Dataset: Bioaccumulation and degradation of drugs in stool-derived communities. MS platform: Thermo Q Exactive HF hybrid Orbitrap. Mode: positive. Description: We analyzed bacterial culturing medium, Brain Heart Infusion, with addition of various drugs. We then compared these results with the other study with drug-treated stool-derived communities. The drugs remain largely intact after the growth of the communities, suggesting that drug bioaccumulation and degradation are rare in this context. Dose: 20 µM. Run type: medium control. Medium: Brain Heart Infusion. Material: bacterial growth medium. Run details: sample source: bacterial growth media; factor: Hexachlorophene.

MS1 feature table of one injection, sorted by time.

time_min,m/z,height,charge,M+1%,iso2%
2.19,276.1707,3.6e6,-,-,-
2.19,221.1033,2.5e6,-,-,-
2.19,631.3200,2.0e6,-,-,-
2.19,282.1562,1.2e6,-,-,-
2.19,315.1917,9.4e5,-,-,-
2.19,433.2448,8.9e5,-,-,-
2.19,602.3662,7.8e5,-,-,-
2.19,616.3817,3.6e5,-,-,-
2.19,229.0641,3.7e6,1,11,-
2.19,360.1950,2.9e6,-,-,-
2.19,638.3873,1.7e6,-,-,-
2.19,305.1497,1.5e6,-,-,-
2.19,548.2575,1.5e6,-,-,-
2.19,259.1653,1.2e6,-,-,-
2.19,399.2599,1.1e6,-,-,-
2.19,225.1596,9.9e5,-,-,-
2.19,618.3610,8.9e5,-,-,-
2.19,321.1444,8.3e5,-,-,-
2.19,349.1757,6.4e5,-,-,-
2.19,228.0689,5.8e5,-,-,-
2.19,401.2761,5.6e5,-,-,-
2.19,289.2234,5.4e5,-,-,-
2.19,60.5459,5.3e5,-,-,-
2.19,181.0719,5.2e5,-,-,-
2.19,415.2189,5.0e5,-,-,-
2.19,436.2191,4.8e5,-,-,-
2.19,419.1904,4.5e5,-,-,-
2.19,339.1665,3.9e5,-,-,-
2.19,243.1836,3.8e5,-,-,-
2.19,385.2082,3.6e5,-,-,-
2.20,207.0877,3.7e6,-,-,-
2.20,455.2615,3.4e6,-,-,-
2.20,303.1061,3.3e6,-,-,-
2.20,115.0868,3.3e6,-,-,-
2.20,153.0540,2.6e6,-,-,-
2.20,185.1285,2.4e6,-,-,-
2.20,376.1604,2.3e6,-,-,-
2.20,258.1086,1.9e6,-,-,-
2.20,225.0871,1.7e6,-,-,-
2.20,268.1039,1.3e6,-,-,-
2.20,378.1658,1.2e6,-,-,-
2.20,461.3333,1.2e6,-,-,-
2.20,181.0972,1.1e6,-,-,-
2.20,355.1612,1.1e6,-,-,-
2.20,210.1600,1.1e6,-,-,-
2.20,346.2339,1.0e6,-,-,-
2.20,547.2980,9.4e5,-,-,-
2.20,428.2504,9.3e5,-,-,-
2.20,182.0812,8.8e5,-,-,-
2.20,241.1545,8.2e5,-,-,-
2.20,414.2347,8.2e5,-,-,-
2.20,351.2021,8.0e5,-,-,-
2.20,441.2231,7.4e5,-,-,-
2.20,302.1710,6.8e5,-,-,-
2.20,442.2663,6.8e5,-,-,-
2.20,172.9564,6.7e5,-,-,-
2.20,99.3006,6.7e5,-,-,-
2.20,135.0302,6.7e5,-,-,-
2.20,210.1105,6.5e5,-,-,-
2.20,150.0584,5.9e5,-,-,-
2.20,317.1708,5.8e5,-,-,-
2.20,240.1230,5.7e5,-,-,-
2.20,170.0924,5.7e5,-,-,-
2.20,477.2708,5.6e5,1,45,-
2.20,379.1976,5.2e5,-,-,-
2.20,441.2459,5.2e5,-,-,-
2.20,253.1184,5.2e5,-,-,-
2.20,99.3027,5.2e5,-,-,-
2.20,519.2927,4.6e5,-,-,-
2.20,62.0357,4.3e5,-,-,-
2.20,435.1642,4.3e5,-,-,-
2.20,507.2092,4.1e5,-,-,-
2.20,314.2075,4.0e5,-,-,-
2.20,243.1340,3.9e5,-,-,-
2.20,153.0408,3.7e5,-,-,-
2.20,279.1590,3.4e5,-,-,-
2.21,304.1660,4.5e6,1,15,-
2.21,251.1140,3.5e6,-,-,-
2.21,239.1390,1.9e6,1,15,-
2.21,271.1652,1.4e6,-,-,-
2.21,240.1707,1.3e6,-,-,-
2.21,335.1457,1.1e6,-,-,-
2.21,88.0761,1.1e6,-,-,-
2.21,140.0819,1.0e6,-,-,-
2.21,258.1338,9.8e5,-,-,-
2.21,236.1758,8.7e5,-,-,-
2.21,358.2087,8.5e5,-,-,-
2.21,232.1677,7.7e5,-,-,-
2.21,185.0921,6.4e5,-,-,-
2.21,259.1290,6.4e5,-,-,-
2.21,232.1291,5.9e5,-,-,-
2.21,720.3822,5.2e5,-,-,-
2.21,145.1336,5.1e5,-,-,-
2.21,236.0588,4.5e5,-,-,-
2.21,228.1346,4.1e5,-,-,-
2.21,484.2770,3.6e5,-,-,-
2.21,404.1331,2.4e6,1,13,-
2.21,358.1428,2.1e6,1,13,-
2.21,235.0748,1.8e6,1,14,-
2.21,604.3456,1.5e6,1,32,-
2.21,279.6681,7.9e5,-,-,-
2.21,429.2347,7.6e5,-,-,-
2.21,183.0765,4.6e5,-,-,-
2.21,250.1187,4.4e5,-,-,-
2.21,266.1138,3.8e5,-,-,-
2.21,123.0555,3.8e5,-,-,-
2.22,344.1818,2.6e6,1,17,-
2.22,689.4348,2.2e6,1,43,10
2.22,345.2213,1.6e6,2,28,-
2.22,484.3132,8.0e5,1,28,-
2.22,219.0975,5.8e5,-,-,-
2.22,199.1079,5.8e5,-,-,-
2.22,653.3401,5.6e5,-,-,-
2.22,483.2872,4.1e5,-,-,-
2.22,132.5722,4.1e5,-,-,-
2.22,189.1234,3.9e5,-,-,-
2.22,188.1394,3.4e5,-,-,-
2.23,233.1034,2.0e6,-,-,-
2.23,225.1236,1.2e6,-,-,-
2.23,203.1293,1.1e6,-,-,-
2.23,317.1820,1.0e6,-,-,-
2.23,193.0972,6.6e5,-,-,-
2.23,291.1341,3.9e5,-,-,-
2.23,338.1823,2.3e6,1,17,-
2.23,419.2322,1.9e6,1,20,-
2.23,228.1230,6.6e5,-,-,-
2.23,162.0762,5.9e5,-,-,-
2.23,272.1606,3.5e5,-,-,-
2.23,531.7954,3.3e5,-,-,-
2.24,343.1878,3.4e6,1,12,-
2.24,711.0701,3.3e6,1,11,109
2.24,715.0642,3.2e6,1,6,54
2.24,63.5394,2.3e6,-,-,-
2.24,709.0728,1.5e6,-,-,-
2.24,329.1498,1.3e6,1,18,-
2.24,279.0980,1.0e6,-,-,-
2.24,474.2352,9.7e5,1,41,-
2.24,719.0581,7.1e5,-,-,-
2.24,334.1398,6.0e5,-,-,-
2.24,338.0502,5.8e5,-,-,-
2.24,446.0539,5.6e5,-,-,-
2.24,226.1186,5.4e5,-,-,-
2.24,499.0572,5.1e5,-,-,-
2.24,171.1128,4.7e5,-,-,-
2.24,496.2768,4.4e5,-,-,-
2.24,303.2110,4.3e5,-,-,-
2.24,707.0751,3.8e5,-,-,-
2.25,132.0656,2.9e6,-,-,-
2.25,202.0823,2.3e6,-,-,-
2.25,146.0812,1.5e6,-,-,-
2.25,185.0557,1.1e6,-,-,-
2.25,229.0832,6.8e5,-,-,-
2.25,340.0474,5.0e5,-,-,-
2.25,174.0762,3.9e5,-,-,-
2.25,136.0758,3.9e5,-,-,-
2.25,444.0570,3.6e5,-,-,-
2.25,380.2180,3.4e5,-,-,-
2.25,160.1081,2.7e6,-,-,-
2.25,247.1079,2.2e6,-,-,-
2.25,336.1920,1.6e6,-,-,-
2.25,375.1912,1.4e6,-,-,-
2.25,332.1276,6.9e5,-,-,-
2.25,130.0500,6.1e5,-,-,-
2.25,445.3022,3.3e5,-,-,-
2.26,129.1022,4.0e6,-,-,-
2.26,273.1917,1.9e6,-,-,-
2.26,490.2761,1.2e6,-,-,-
2.26,159.1242,1.1e6,-,-,-
2.26,157.1085,1.0e6,-,-,-
2.26,63.7915,8.8e5,-,-,-
2.26,371.1929,8.5e5,-,-,-
2.26,288.1557,6.4e5,-,-,-
2.26,256.1295,5.4e5,-,-,-
2.26,212.0741,3.4e5,-,-,-
2.27,141.1023,4.3e6,-,-,-
2.27,196.0968,2.5e6,-,-,-
2.27,63.7904,1.5e6,-,-,-
2.27,167.0815,1.2e6,-,-,-
2.27,84.9117,1.1e6,-,-,-
2.27,199.0715,1.1e6,-,-,-
2.27,235.1435,8.9e5,-,-,-
2.27,257.1499,8.3e5,-,-,-
2.27,417.2168,7.0e5,-,-,-
2.27,201.1234,6.9e5,-,-,-
2.27,321.1557,6.5e5,-,-,-
2.27,223.1075,6.5e5,-,-,-
2.27,237.1347,5.8e5,-,-,-
2.27,180.1018,5.1e5,-,-,-
2.27,86.9090,5.0e5,-,-,-
2.27,229.0642,4.3e6,-,-,-
2.27,260.1429,4.2e6,-,-,-
2.27,227.1391,3.9e6,1,14,-
2.27,216.0980,3.0e6,-,-,-
2.27,84.0812,2.9e6,-,-,-
2.27,287.1716,1.6e6,-,-,-
2.27,477.2378,1.5e6,-,-,-
2.27,182.9852,1.2e6,-,-,-
2.27,189.1135,9.0e5,-,-,-
2.27,601.3340,8.2e5,-,-,-
2.27,213.1597,5.7e5,-,-,-
2.27,158.0812,4.9e5,-,-,-
2.28,112.8960,3.6e6,-,-,-
2.28,499.1988,3.2e6,-,-,-
2.28,145.1084,2.0e6,-,-,-
2.28,206.0947,1.6e6,-,-,-
2.28,114.8929,1.3e6,-,-,-
2.28,215.1391,1.3e6,-,-,-
2.28,269.1261,1.3e6,-,-,-
2.28,268.2022,1.0e6,-,-,-
2.28,96.3098,9.6e5,-,-,-
2.28,96.3117,7.2e5,-,-,-
2.28,359.2291,5.9e5,-,-,-
2.29,146.0601,3.6e6,-,-,-
2.29,144.0809,3.2e6,-,-,-
2.29,91.0546,2.9e6,-,-,-
2.29,159.0919,2.4e6,-,-,-
2.29,166.6873,1.6e6,-,-,-
2.29,591.2904,1.6e6,-,-,-
2.29,132.0809,1.4e6,-,-,-
2.29,165.4883,1.4e6,-,-,-
2.29,515.1936,1.1e6,-,-,-
2.29,93.0702,1.1e6,-,-,-
2.29,77.0394,1.0e6,-,-,-
2.29,354.9417,9.0e5,-,-,-
2.29,192.0957,8.5e5,-,-,-
2.29,102.0467,8.4e5,-,-,-
2.29,105.7987,6.8e5,-,-,-
2.29,105.8007,5.5e5,-,-,-
2.29,210.1286,3.6e6,-,-,-
2.29,664.1912,2.5e6,-,-,-
2.29,553.3348,1.7e6,-,-,-
2.29,315.1818,1.6e6,-,-,-
2.29,190.0862,1.5e6,-,-,-
2.29,315.9305,1.4e6,-,-,-
2.29,207.1129,1.4e6,-,-,-
2.29,370.1741,1.0e6,-,-,-
2.29,105.0702,6.9e5,-,-,-
2.29,712.4142,5.4e5,-,-,-
2.29,211.1444,5.1e5,-,-,-
2.30,457.1963,2.8e6,-,-,-
2.30,484.0442,2.7e6,-,-,-
2.30,130.0652,2.6e6,-,-,-
2.30,528.9945,2.4e6,-,-,-
2.30,545.1176,1.7e6,-,-,-
2.30,60.4989,9.2e5,-,-,-
2.30,602.3657,8.7e5,-,-,-
2.30,537.1540,6.9e5,-,-,-
2.31,282.0486,3.1e6,-,-,-
2.31,399.2602,2.4e6,-,-,-
2.31,437.2162,1.8e6,-,-,-
2.31,244.0928,1.5e6,-,-,-
2.31,471.2007,1.5e6,-,-,-
2.31,394.2087,7.3e5,-,-,-
2.31,313.1434,6.8e5,-,-,-
2.31,131.1180,4.3e6,-,-,-
2.31,252.0456,3.7e6,-,-,-
2.31,409.9206,3.5e6,-,-,-
2.31,411.0486,3.4e6,-,-,-
2.31,206.8860,3.0e6,-,-,-
2.31,433.2446,2.5e6,-,-,-
2.31,100.0760,2.2e6,-,-,-
2.31,124.9228,2.0e6,-,-,-
2.31,404.1350,2.0e6,-,-,-
2.31,114.0915,1.8e6,-,-,-
2.31,302.1499,1.5e6,-,-,-
2.31,331.1169,1.4e6,-,-,-
2.31,301.0950,1.4e6,-,-,-
2.31,554.3380,7.8e5,-,-,-
2.31,79.9902,6.7e5,-,-,-
2.32,290.8473,4.7e6,-,-,-
2.32,292.8453,1.2e6,-,-,-
2.32,249.1269,1.0e6,-,-,-
2.32,403.1492,8.2e5,-,-,-
2.32,173.1286,2.8e6,-,-,-
2.32,132.5284,2.3e6,-,-,-
2.32,131.6769,2.2e6,-,-,-
2.32,427.2191,2.0e6,-,-,-
2.32,465.1748,1.8e6,-,-,-
2.32,459.8979,1.8e6,-,-,-
2.32,293.9732,1.5e6,-,-,-
2.32,543.8590,1.4e6,-,-,-
2.32,345.1844,1.2e6,-,-,-
2.32,544.9867,9.9e5,-,-,-
2.32,201.0888,9.1e5,-,-,-
2.32,441.2348,6.5e5,-,-,-
2.32,442.2660,5.8e5,-,-,-
2.33,524.3077,2.2e6,1,32,-
2.33,488.0963,5.3e5,-,-,-
2.33,389.0280,4.6e5,-,-,-
2.34,265.1118,3.4e6,-,-,-
2.34,209.1284,3.1e6,-,-,-
2.34,431.2321,2.2e6,-,-,-
2.34,242.1611,1.8e6,-,-,-
2.34,227.1522,1.5e6,-,-,-
2.34,334.1792,1.1e6,-,-,-
2.34,391.2079,1.1e6,-,-,-
2.34,469.1887,8.0e5,-,-,-
2.34,489.2704,5.9e5,-,-,-
2.34,75.0322,4.9e5,-,-,-
2.35,295.1653,3.1e6,-,-,-
2.35,195.1606,1.7e6,-,-,-
2.35,305.0666,1.5e6,-,-,-
2.35,548.3067,1.3e6,-,-,-
2.35,728.4064,7.6e5,-,-,-
2.35,196.0969,2.2e6,-,-,-
2.35,300.0414,1.7e6,-,-,-
2.35,227.1389,1.4e6,-,-,-
2.35,146.1652,1.2e6,-,-,-
2.35,102.1280,1.0e6,-,-,-
2.35,359.2291,9.3e5,-,-,-
2.35,333.1210,5.9e5,-,-,-
2.35,607.3807,5.6e5,-,-,-
2.35,262.0858,5.3e5,-,-,-
2.35,104.1073,4.9e5,-,-,-
2.36,330.1660,3.1e6,-,-,-
2.36,203.2231,3.0e6,-,-,-
2.36,550.7927,1.5e6,-,-,-
2.36,360.1919,1.5e6,-,-,-
2.36,711.3610,1.4e6,2,108,-
2.36,230.1519,1.3e6,-,-,-
2.36,158.1177,7.1e5,-,-,-
2.36,669.3013,6.9e5,-,-,-
2.36,626.3069,6.7e5,-,-,-
2.36,182.9853,5.7e5,-,-,-
2.36,150.0583,5.0e5,-,-,-
2.36,445.2114,4.0e5,-,-,-
2.37,340.1634,4.4e6,-,-,-
2.37,368.1219,1.8e6,-,-,-
2.37,233.0436,1.7e6,-,-,-
2.37,631.3447,1.5e6,-,-,-
2.37,239.1139,1.1e6,-,-,-
2.37,384.1895,9.4e5,-,-,-
2.37,196.1807,7.8e5,-,-,-
2.37,397.1846,6.5e5,-,-,-
2.37,197.1285,4.5e5,-,-,-
2.37,144.1019,4.5e6,-,-,-
2.37,182.0812,3.5e6,-,-,-
2.37,360.1319,2.7e6,-,-,-
2.37,86.0818,2.4e6,-,-,-
2.37,212.1394,2.4e6,-,-,-
2.37,160.0969,1.8e6,-,-,-
2.37,87.0938,1.7e6,-,-,-
2.37,131.6778,1.5e6,-,-,-
2.37,270.1561,1.4e6,-,-,-
2.37,588.3503,1.4e6,-,-,-
2.37,479.2985,1.1e6,-,-,-
2.37,86.1020,9.4e5,-,-,-
2.37,366.2024,9.3e5,-,-,-
2.37,213.1234,7.9e5,-,-,-
2.37,404.1580,6.6e5,-,-,-
2.37,289.1952,4.6e5,-,-,-
2.37,350.1741,3.8e5,-,-,-
2.38,313.1275,4.5e6,-,-,-
2.38,838.4450,3.4e6,1,72,-
2.38,346.2339,2.3e6,-,-,-
2.38,461.2606,2.0e6,-,-,-
2.38,318.2024,1.9e6,-,-,-
2.38,591.2537,1.6e6,-,-,-
2.38,358.1196,1.5e6,-,-,-
2.38,614.3063,1.5e6,-,-,-
2.38,356.1582,1.4e6,-,-,-
2.38,689.4341,8.5e5,-,-,-
2.38,80.0499,7.5e5,-,-,-
2.39,329.1821,3.8e6,-,-,-
2.39,275.1714,3.6e6,-,-,-
2.39,320.1637,3.3e6,-,-,-
2.39,617.3288,1.8e6,-,-,-
2.39,130.0865,1.5e6,-,-,-
2.39,859.3951,1.3e6,-,-,-
2.39,553.2982,3.5e6,-,-,-
2.39,118.4491,2.2e6,-,-,-
2.39,104.0708,1.5e6,-,-,-
2.40,249.1268,4.0e6,-,-,-
2.40,257.1474,3.1e6,-,-,-
2.40,821.4389,2.1e6,-,-,-
2.40,236.1624,2.0e6,-,-,-
2.40,117.7255,1.5e6,-,-,-
2.40,198.1238,1.0e6,-,-,-
2.40,443.2864,4.1e6,-,-,-
2.40,371.1924,1.3e6,-,-,-
2.40,187.1078,1.2e6,-,-,-
2.40,255.1337,7.3e5,-,-,-
2.41,140.0682,1.9e6,-,-,-
2.42,292.1656,4.3e6,-,-,-
2.42,326.2074,3.1e6,-,-,-
2.42,70.0656,2.4e6,-,-,-
2.42,405.2706,1.8e6,-,-,-
2.42,97.0763,1.3e6,-,-,-
2.42,326.1478,3.6e6,-,-,-
2.42,600.2466,3.2e6,-,-,-
2.42,300.1919,3.1e6,-,-,-
2.42,181.0971,3.0e6,-,-,-
2.42,243.1089,2.0e6,-,-,-
2.42,673.2953,1.8e6,-,-,-
2.42,284.1970,1.2e6,-,-,-
2.43,208.1809,4.3e6,-,-,-
2.43,805.3912,2.3e6,1,47,-
2.43,876.4021,1.9e6,-,-,-
2.43,224.1394,1.8e6,-,-,-
2.43,64.0381,1.1e6,-,-,-
